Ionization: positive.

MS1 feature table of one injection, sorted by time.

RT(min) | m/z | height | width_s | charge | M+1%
6.17 | 115.970 | 2.0e1 | 8 | - | -
6.17 | 101.508 | 3.0e0 | 4 | - | -
6.18 | 130.009 | 9.1e0 | 6 | - | -
6.18 | 140.994 | 8.1e0 | 4 | - | -
6.18 | 102.035 | 4.1e0 | 5 | - | -
6.19 | 1048.246 | 4.1e0 | 5 | - | -
6.21 | 154.992 | 2.5e1 | 6 | - | -
6.22 | 303.891 | 1.0e1 | 4 | - | -
6.23 | 316.168 | 1.2e1 | 4 | - | -
6.23 | 111.522 | 7.8e0 | 5 | - | -
6.25 | 185.982 | 4.1e0 | 4 | - | -
6.25 | 102.040 | 4.1e0 | 5 | - | -
6.27 | 113.014 | 7.1e0 | 5 | - | -
6.28 | 689.208 | 3.7e1 | 5 | 1 | 32
6.28 | 130.011 | 1.0e1 | 9 | - | -
6.28 | 165.992 | 5.7e0 | 4 | - | -
6.29 | 431.139 | 1.8e1 | 5 | - | -
6.29 | 102.091 | 6.2e0 | 5 | - | -
6.30 | 331.091 | 1.3e1 | 5 | - | -
6.31 | 509.155 | 1.2e1 | 5 | - | -
6.32 | 179.143 | 2.1e1 | 5 | - | -
6.32 | 110.023 | 2.0e1 | 6 | - | -
6.32 | 613.164 | 1.2e1 | 2 | - | -
6.32 | 102.094 | 1.1e1 | 6 | - | -
6.32 | 111.525 | 6.1e0 | 3 | - | -
6.33 | 169.983 | 2.1e1 | 6 | - | -
6.35 | 171.997 | 2.1e1 | 3 | - | -
6.35 | 433.124 | 6.1e0 | 4 | - | -
6.36 | 111.520 | 1.0e1 | 4 | - | -
6.37 | 110.020 | 2.2e1 | 6 | - | -
6.37 | 157.004 | 4.1e0 | 5 | - | -
6.38 | 778.229 | 3.8e1 | 4 | - | -
6.38 | 177.060 | 2.5e1 | 3 | - | -
6.38 | 547.298 | 2.7e1 | 4 | - | -
6.39 | 832.157 | 2.1e1 | 4 | - | -
6.39 | 171.996 | 1.9e1 | 5 | - | -
6.39 | 803.216 | 1.6e1 | 4 | - | -
6.39 | 600.355 | 7.1e0 | 4 | - | -
6.40 | 417.087 | 1.6e1 | 4 | - | -
6.40 | 145.936 | 1.4e1 | 4 | - | -
